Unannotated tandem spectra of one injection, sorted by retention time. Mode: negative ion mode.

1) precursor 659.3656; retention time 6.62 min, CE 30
641.368 <23%>, 632.274 <45%>, 615.358 <100%>, 615.321 <56%>, 571.338 <13%>, 571.308 <43%>, 314.182 <16%>, 314.174 <10%>

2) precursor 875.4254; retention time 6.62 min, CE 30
875.490 <9%>, 875.440 <100%>, 875.412 <50%>, 875.390 <6%>

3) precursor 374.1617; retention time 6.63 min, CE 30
241.137 <71%>, 241.110 <100%>, 197.128 <90%>, 130.087 <63%>, 128.036 <42%>, 61.986 <40%>, 59.014 <78%>

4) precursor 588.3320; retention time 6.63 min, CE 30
570.234 <7%>, 544.338 <16%>, 544.310 <100%>, 544.241 <65%>, 544.218 <18%>, 544.194 <11%>, 500.302 <30%>, 500.278 <5%>, 500.267 <25%>, 459.232 <10%>, 415.177 <6%>, 398.201 <6%>, 298.107 <10%>

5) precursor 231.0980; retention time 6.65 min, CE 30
102.053 <100%>

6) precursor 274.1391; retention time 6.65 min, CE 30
158.131 <65%>, 145.097 <100%>, 145.066 <31%>, 127.052 <47%>, 82.029 <28%>, 61.991 <33%>, 59.011 <32%>

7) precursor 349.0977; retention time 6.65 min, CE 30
248.980 <100%>

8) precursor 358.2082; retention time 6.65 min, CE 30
341.187 <98%>, 158.127 <100%>, 145.094 <64%>, 61.986 <21%>

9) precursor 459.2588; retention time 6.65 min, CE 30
186.121 <24%>, 116.930 <38%>, 59.018 <100%>

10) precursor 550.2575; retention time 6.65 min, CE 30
550.267 <100%>, 550.233 <9%>

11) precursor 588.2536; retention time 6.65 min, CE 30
588.248 <100%>, 570.213 <6%>, 544.333 <6%>, 544.315 <37%>, 544.292 <35%>, 544.249 <9%>, 544.220 <25%>, 514.302 <3%>, 500.300 <13%>, 500.278 <24%>, 475.196 <14%>, 459.218 <4%>, 459.198 <6%>, 415.186 <28%>, 398.209 <13%>, 356.163 <7%>, 166.087 <3%>

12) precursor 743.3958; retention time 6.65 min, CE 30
743.407 <100%>, 743.362 <91%>

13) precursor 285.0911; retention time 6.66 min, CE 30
208.009 <24%>, 140.018 <100%>

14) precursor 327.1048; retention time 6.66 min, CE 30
265.147 <16%>, 208.020 <100%>, 178.014 <3%>, 143.038 <11%>, 142.053 <3%>, 141.006 <26%>, 124.022 <11%>, 114.017 <8%>

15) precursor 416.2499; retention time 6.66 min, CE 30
372.220 <100%>, 145.101 <80%>

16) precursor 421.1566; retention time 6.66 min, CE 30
299.090 <100%>, 253.087 <46%>, 200.069 <37%>, 179.046 <54%>, 96.008 <37%>

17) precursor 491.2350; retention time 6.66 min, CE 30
231.096 <21%>, 187.046 <15%>, 186.037 <100%>, 128.034 <21%>, 114.017 <9%>, 99.043 <14%>

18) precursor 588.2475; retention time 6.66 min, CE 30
588.248 <55%>, 544.309 <100%>, 500.280 <12%>

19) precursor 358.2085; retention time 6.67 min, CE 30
145.104 <100%>

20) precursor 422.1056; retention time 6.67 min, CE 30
300.097 <100%>, 253.078 <46%>

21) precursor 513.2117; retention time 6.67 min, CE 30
469.283 <44%>, 395.072 <100%>, 337.056 <37%>, 285.132 <85%>, 253.079 <16%>, 186.037 <82%>, 59.012 <58%>

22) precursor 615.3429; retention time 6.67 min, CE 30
615.338 <100%>, 588.336 <47%>, 429.946 <32%>

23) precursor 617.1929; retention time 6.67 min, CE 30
599.268 <33%>, 599.244 <100%>, 244.140 <85%>

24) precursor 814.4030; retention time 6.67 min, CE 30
814.452 <11%>, 814.422 <100%>

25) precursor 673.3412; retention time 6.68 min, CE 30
629.369 <100%>

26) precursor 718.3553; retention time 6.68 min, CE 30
718.354 <100%>, 688.368 <19%>, 688.313 <10%>, 674.334 <24%>

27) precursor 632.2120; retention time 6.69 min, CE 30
632.210 <48%>, 614.337 <4%>, 588.283 <4%>, 220.101 <4%>, 220.081 <2%>, 160.057 <3%>, 61.990 <100%>

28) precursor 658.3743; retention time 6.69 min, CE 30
658.372 <100%>, 614.366 <24%>, 614.342 <47%>, 570.338 <2%>, 570.313 <18%>, 526.287 <2%>

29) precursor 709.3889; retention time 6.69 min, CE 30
709.391 <100%>, 691.304 <23%>

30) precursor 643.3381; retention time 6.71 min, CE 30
643.344 <100%>, 626.310 <16%>, 501.233 <10%>, 61.990 <7%>, 59.012 <7%>

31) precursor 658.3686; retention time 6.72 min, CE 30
640.364 <7%>, 640.316 <5%>, 614.353 <100%>, 594.354 <4%>, 570.320 <27%>, 532.176 <5%>, 526.289 <6%>, 141.016 <3%>

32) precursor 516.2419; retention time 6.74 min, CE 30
499.193 <96%>, 498.256 <100%>, 498.194 <55%>, 388.764 <36%>, 59.015 <34%>

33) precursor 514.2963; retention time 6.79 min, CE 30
514.293 <100%>, 496.292 <2%>, 429.240 <1%>, 61.987 <4%>, 59.013 <2%>

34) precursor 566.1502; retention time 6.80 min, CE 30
566.150 <42%>, 61.989 <100%>, 59.014 <10%>

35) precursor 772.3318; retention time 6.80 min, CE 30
772.336 <100%>, 754.327 <40%>, 736.315 <3%>, 597.281 <1%>, 451.221 <2%>

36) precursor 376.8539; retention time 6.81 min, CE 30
358.842 <37%>, 116.927 <21%>, 98.954 <48%>, 96.958 <100%>

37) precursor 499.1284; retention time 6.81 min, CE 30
499.259 <100%>

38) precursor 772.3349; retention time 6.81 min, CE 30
772.335 <100%>, 754.331 <39%>, 736.318 <4%>, 597.313 <1%>, 597.295 <1%>, 451.215 <2%>

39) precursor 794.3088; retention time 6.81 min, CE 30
794.312 <100%>, 772.336 <52%>, 598.741 <46%>, 598.701 <27%>, 500.760 <25%>

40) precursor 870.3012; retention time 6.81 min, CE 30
870.311 <4%>, 772.342 <100%>, 754.324 <5%>

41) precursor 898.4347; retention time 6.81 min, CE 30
898.445 <13%>, 772.335 <100%>, 772.302 <38%>

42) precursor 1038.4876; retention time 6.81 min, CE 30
1038.475 <74%>, 772.378 <24%>, 772.346 <100%>

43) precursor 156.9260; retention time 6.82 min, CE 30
76.971 <100%>, 59.015 <93%>

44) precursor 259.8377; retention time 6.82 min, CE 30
179.883 <100%>, 115.922 <2%>, 99.926 <4%>

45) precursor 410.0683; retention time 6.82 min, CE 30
196.924 <71%>, 142.049 <100%>

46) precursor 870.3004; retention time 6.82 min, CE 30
772.338 <100%>, 754.334 <5%>, 754.308 <4%>

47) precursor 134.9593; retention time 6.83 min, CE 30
95.952 <100%>, 90.977 <49%>

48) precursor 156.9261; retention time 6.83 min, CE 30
156.926 <15%>, 96.964 <16%>, 76.973 <14%>, 76.967 <10%>, 59.015 <100%>

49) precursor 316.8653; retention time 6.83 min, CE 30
272.871 <4%>, 218.896 <100%>, 216.896 <17%>, 216.881 <3%>, 138.938 <12%>, 136.941 <8%>, 98.962 <4%>, 98.953 <3%>, 96.958 <18%>

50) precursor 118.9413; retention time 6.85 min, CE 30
95.954 <6%>, 59.015 <100%>

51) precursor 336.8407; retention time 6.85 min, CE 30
258.922 <14%>, 256.875 <28%>, 254.856 <12%>, 238.881 <84%>, 236.887 <10%>, 216.907 <54%>, 136.940 <3%>, 96.961 <100%>, 59.015 <3%>

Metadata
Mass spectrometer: ABI Sciex 6600 TripleTOF
Preparation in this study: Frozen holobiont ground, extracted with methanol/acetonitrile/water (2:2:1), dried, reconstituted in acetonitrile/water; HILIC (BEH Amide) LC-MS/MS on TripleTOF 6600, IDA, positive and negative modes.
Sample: method: HILIC, negative mode; run type: pooled QC; chromatography: HILIC; ACQUITY UPLC BEH Amide (100 x 2.1mm,1.7um); sample source: holobiont; material: Holobiont
Data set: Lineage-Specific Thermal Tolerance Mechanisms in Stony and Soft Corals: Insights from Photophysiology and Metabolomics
